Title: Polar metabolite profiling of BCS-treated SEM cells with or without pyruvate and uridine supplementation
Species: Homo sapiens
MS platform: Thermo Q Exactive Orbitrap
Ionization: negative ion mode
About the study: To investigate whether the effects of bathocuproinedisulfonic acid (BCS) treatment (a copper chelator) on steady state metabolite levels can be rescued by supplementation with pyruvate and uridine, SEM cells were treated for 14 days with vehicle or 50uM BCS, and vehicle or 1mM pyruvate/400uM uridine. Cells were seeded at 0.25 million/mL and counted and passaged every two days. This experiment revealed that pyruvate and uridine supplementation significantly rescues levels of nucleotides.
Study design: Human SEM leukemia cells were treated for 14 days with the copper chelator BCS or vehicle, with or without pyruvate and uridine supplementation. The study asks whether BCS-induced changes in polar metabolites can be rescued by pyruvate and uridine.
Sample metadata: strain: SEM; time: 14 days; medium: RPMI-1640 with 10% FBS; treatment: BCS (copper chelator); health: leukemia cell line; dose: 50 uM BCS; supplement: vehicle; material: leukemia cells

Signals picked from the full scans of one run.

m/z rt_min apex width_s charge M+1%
148.946 2.76 1.4e5 15 - -
227.129 2.76 6.6e4 6 - -
194.006 2.76 5.9e4 14 - -
75.009 2.79 1.1e6 14 - -
101.061 2.79 5.9e5 108 - -
171.005 2.79 5.8e5 17 - -
115.040 2.79 3.3e5 64 - -
148.988 2.79 3.0e5 20 - -
192.067 2.79 2.7e5 32 - -
310.003 2.79 2.0e5 13 - -
207.995 2.79 1.5e5 18 - -
149.991 2.79 1.4e5 66 - -
151.005 2.79 1.3e5 24 - -
166.044 2.79 8.9e4 15 - -
277.181 2.79 8.3e4 9 - -
200.002 2.79 8.2e4 15 - -
792.545 2.79 6.9e4 8 - -
284.956 2.79 6.8e4 27 - -
223.134 2.79 6.2e4 14 - -
151.998 2.79 6.0e4 20 - -
222.965 2.79 5.8e4 37 - -
261.937 2.81 1.1e6 15 1 10
468.953 2.81 1.1e6 40 - -
122.007 2.81 6.1e5 70 - -
179.992 2.81 5.0e5 69 - -
147.030 2.81 1.9e5 93 - -
549.950 2.81 1.9e5 17 - -
279.233 2.81 1.7e5 3 - -
149.002 2.81 1.2e5 29 - -
521.065 2.81 9.4e4 22 - -
147.986 2.81 7.1e4 8 - -
435.033 2.81 6.9e4 17 - -
173.018 2.81 5.7e4 27 - -
364.061 2.84 2.2e5 30 1 31
144.030 2.84 2.1e5 20 - -
224.986 2.84 1.7e5 51 - -
389.986 2.84 1.2e5 11 - -
440.955 2.84 1.0e5 39 - -
169.098 2.84 8.8e4 23 - -
413.942 2.84 8.1e4 18 - -
211.098 2.84 7.6e4 8 - -
115.004 2.84 7.5e4 15 - -
221.082 2.84 7.1e4 5 - -
240.060 2.84 6.3e4 5 - -
225.150 2.84 6.0e4 5 - -
120.994 2.84 5.8e4 8 - -
260.028 2.86 5.4e5 21 - -
151.001 2.86 1.0e5 6 - -
153.979 2.86 7.0e4 11 - -
112.988 2.86 6.9e4 29 - -
522.081 2.86 6.6e4 18 - -
429.022 2.88 8.9e4 18 - -
121.029 2.89 1.1e6 24 - -
484.927 2.89 1.3e5 38 - -
84.009 2.89 1.0e5 24 - -
155.071 2.89 8.5e4 6 - -
306.966 2.89 8.2e4 29 - -
578.126 2.89 7.9e4 12 - -
366.351 2.89 7.7e4 6 - -
550.952 2.89 7.2e4 12 - -
254.067 2.89 6.6e4 20 - -
228.205 2.89 5.6e4 14 - -
136.994 2.91 1.2e6 90 1 7
190.054 2.91 2.1e5 27 - -
151.993 2.91 1.9e5 48 - -
139.023 2.91 1.7e5 38 - -
132.012 2.91 1.6e5 9 - -
151.001 2.91 1.2e5 30 - -
192.012 2.91 1.0e5 20 - -
500.920 2.91 9.7e4 39 - -
470.949 2.91 9.5e4 32 - -
541.050 2.91 8.9e4 28 1 39
519.068 2.94 6.6e5 24 1 32
195.004 2.94 5.6e5 78 - -
165.019 2.94 3.1e5 105 - -
449.970 2.94 2.6e5 50 - -
179.057 2.94 2.5e5 11 - -
102.002 2.94 2.5e5 12 - -
469.956 2.94 2.2e5 42 - -
260.530 2.94 1.9e5 12 - -
536.095 2.94 1.6e5 21 - -
149.042 2.94 1.6e5 46 - -
714.927 2.94 1.5e5 36 - -
577.123 2.94 1.4e5 24 - -
157.051 2.94 1.3e5 69 - -
222.973 2.94 1.1e5 24 - -
282.252 2.94 8.2e4 5 - -
143.035 2.94 6.4e4 9 - -
178.984 2.97 5.2e5 14 - -
148.988 2.97 2.8e5 11 - -
105.019 2.97 1.9e5 90 - -
133.087 2.97 1.4e5 15 - -
181.062 2.97 1.4e5 6 - -
137.036 2.97 1.3e5 65 - -
178.051 2.97 1.1e5 18 - -
742.541 2.97 7.1e4 9 - -
118.030 2.97 6.9e4 27 - -
100.986 2.97 6.7e4 12 - -
501.921 2.97 6.0e4 6 - -
224.978 2.99 8.5e5 62 1 14
